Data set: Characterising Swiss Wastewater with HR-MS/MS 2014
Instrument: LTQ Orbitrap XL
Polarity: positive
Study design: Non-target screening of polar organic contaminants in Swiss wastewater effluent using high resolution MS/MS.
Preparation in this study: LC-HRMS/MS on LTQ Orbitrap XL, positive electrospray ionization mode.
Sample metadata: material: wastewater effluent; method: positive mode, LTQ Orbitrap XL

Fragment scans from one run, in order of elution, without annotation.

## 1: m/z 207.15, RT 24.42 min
{189.949, 36}
{188.955, 192}
{178.856, 54}
{174.807, 615}
{164.943, 141}
{161.001, 111}
{150.894, 999}
{150.179, 64}
{147.029, 56}
{144.953, 294}
{136.844, 45}
{133.005, 621}
{106.970, 37}
{100.894, 34}
{91.055, 65}
{88.930, 325}
{80.923, 83}
{72.020, 71}

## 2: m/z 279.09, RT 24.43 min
{261.129, 62}
{250.941, 19}
{246.923, 312}
{237.033, 14}
{233.086, 111}
{223.012, 70}
{220.994, 16}
{219.073, 19}
{216.914, 11}
{210.836, 36}
{204.820, 999}
{203.777, 30}
{200.888, 430}
{185.869, 11}
{148.889, 824}
{107.122, 14}

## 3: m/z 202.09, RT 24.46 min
{185.070, 178}
{184.023, 69}
{171.917, 11}
{169.944, 421}
{165.945, 29}
{153.000, 16}
{145.872, 999}
{141.819, 107}
{133.833, 16}
{131.000, 13}
{124.003, 106}
{102.043, 26}
{72.917, 11}

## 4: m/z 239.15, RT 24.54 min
{221.894, 101}
{221.096, 560}
{208.868, 63}
{206.852, 899}
{197.034, 119}
{195.107, 291}
{194.123, 36}
{193.009, 117}
{182.013, 999}
{174.868, 58}
{170.944, 101}
{165.032, 85}
{160.816, 52}
{153.067, 137}
{132.852, 118}
{108.946, 37}
{89.029, 93}
{78.041, 45}

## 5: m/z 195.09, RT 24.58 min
{176.965, 391}
{166.865, 33}
{165.083, 38}
{151.007, 82}
{148.963, 164}
{137.938, 999}
{137.051, 104}
{136.165, 46}
{135.048, 47}
{133.022, 323}
{130.824, 182}
{121.030, 28}
{108.951, 22}
{107.038, 25}
{98.916, 34}
{96.951, 67}
{89.027, 100}
{80.945, 72}

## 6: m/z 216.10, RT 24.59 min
{198.979, 301}
{198.013, 84}
{187.995, 56}
{186.958, 16}
{182.830, 38}
{174.049, 999}
{173.027, 208}
{171.097, 239}
{158.932, 102}
{157.117, 27}
{140.868, 15}
{140.105, 28}
{133.952, 33}
{132.953, 15}
{109.880, 67}
{96.083, 10}
{84.896, 39}

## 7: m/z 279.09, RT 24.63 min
{261.007, 47}
{251.153, 14}
{247.036, 354}
{246.302, 12}
{243.081, 22}
{233.087, 79}
{229.037, 10}
{223.038, 11}
{221.009, 50}
{219.079, 15}
{210.931, 49}
{204.856, 999}
{200.881, 563}
{175.070, 11}
{172.979, 13}
{166.928, 17}
{148.943, 720}

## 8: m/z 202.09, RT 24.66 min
{184.986, 152}
{184.148, 152}
{173.924, 69}
{169.859, 434}
{166.031, 24}
{157.966, 27}
{145.962, 999}
{140.026, 20}
{134.000, 10}
{132.126, 107}
{124.128, 49}
{120.126, 37}
{100.878, 16}

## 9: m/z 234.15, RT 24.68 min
{216.985, 999}
{216.179, 24}
{206.121, 19}
{204.082, 26}
{201.953, 45}
{198.079, 10}
{190.936, 16}
{188.003, 101}
{175.983, 29}
{174.022, 28}
{164.124, 17}
{160.114, 105}
{147.993, 63}
{145.988, 39}
{134.033, 12}
{119.989, 18}
{118.871, 12}
{107.951, 13}

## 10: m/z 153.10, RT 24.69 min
{134.988, 107}
{120.856, 999}
{111.083, 10}
{107.119, 102}
{94.932, 67}
{84.034, 25}

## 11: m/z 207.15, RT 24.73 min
{190.107, 33}
{188.993, 233}
{174.805, 709}
{173.863, 98}
{165.040, 77}
{162.040, 41}
{161.078, 57}
{151.046, 999}
{144.970, 220}
{135.110, 33}
{132.855, 578}
{129.046, 57}
{124.992, 30}
{107.015, 53}
{88.887, 433}
{80.898, 66}
{72.005, 135}
{68.990, 26}

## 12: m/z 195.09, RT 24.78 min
{177.006, 374}
{167.094, 27}
{158.802, 20}
{150.836, 46}
{149.006, 129}
{137.928, 999}
{137.062, 130}
{136.000, 11}
{134.971, 85}
{133.083, 92}
{126.925, 41}
{121.022, 28}
{107.036, 40}
{98.866, 20}
{96.865, 22}
{94.881, 22}
{88.969, 94}
{67.025, 43}

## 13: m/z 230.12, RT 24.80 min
{213.074, 68}
{212.055, 188}
{199.961, 18}
{197.810, 88}
{188.078, 143}
{187.177, 47}
{185.030, 25}
{173.910, 999}
{171.954, 37}
{170.915, 46}
{161.972, 54}
{156.947, 22}
{153.000, 14}
{146.922, 28}
{144.085, 28}
{115.041, 14}
{110.879, 22}
{88.031, 34}

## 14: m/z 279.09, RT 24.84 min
{262.176, 14}
{261.008, 59}
{249.003, 14}
{246.906, 444}
{243.233, 13}
{237.054, 23}
{233.023, 83}
{223.033, 68}
{220.877, 16}
{219.054, 30}
{211.024, 48}
{200.960, 389}
{193.154, 11}
{148.837, 999}
{101.069, 11}
{80.912, 18}

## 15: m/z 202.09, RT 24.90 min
{185.111, 63}
{184.059, 89}
{174.028, 245}
{169.850, 538}
{168.917, 13}
{166.924, 61}
{166.162, 38}
{160.039, 17}
{157.946, 30}
{157.021, 33}
{155.956, 108}
{145.977, 999}
{143.820, 27}
{142.017, 23}
{139.951, 25}
{137.968, 88}
{131.926, 71}
{123.894, 67}

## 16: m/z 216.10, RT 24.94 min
{198.977, 136}
{198.159, 440}
{189.017, 54}
{184.011, 357}
{181.083, 18}
{173.945, 999}
{172.922, 74}
{171.858, 278}
{170.970, 309}
{169.985, 82}
{158.039, 21}
{157.042, 48}
{152.111, 370}
{145.054, 35}
{107.036, 173}
{84.874, 36}
{84.081, 59}
{80.945, 50}

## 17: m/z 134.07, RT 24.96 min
{118.961, 130}
{115.999, 592}
{100.937, 999}
{88.987, 312}

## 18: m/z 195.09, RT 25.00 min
{180.044, 35}
{177.948, 39}
{176.994, 413}
{167.128, 87}
{161.902, 91}
{153.025, 91}
{148.922, 98}
{137.938, 999}
{136.954, 34}
{134.991, 131}
{133.043, 96}
{130.852, 50}
{124.044, 32}
{123.036, 55}
{98.888, 36}
{96.988, 97}
{93.041, 34}
{89.014, 258}

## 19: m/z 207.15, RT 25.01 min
{189.967, 26}
{188.989, 275}
{179.084, 56}
{165.056, 121}
{162.825, 30}
{161.083, 43}
{150.963, 999}
{147.005, 84}
{145.047, 242}
{139.067, 27}
{137.005, 46}
{132.959, 681}
{129.074, 38}
{107.002, 36}
{105.008, 31}
{100.900, 25}
{88.934, 368}
{71.914, 90}
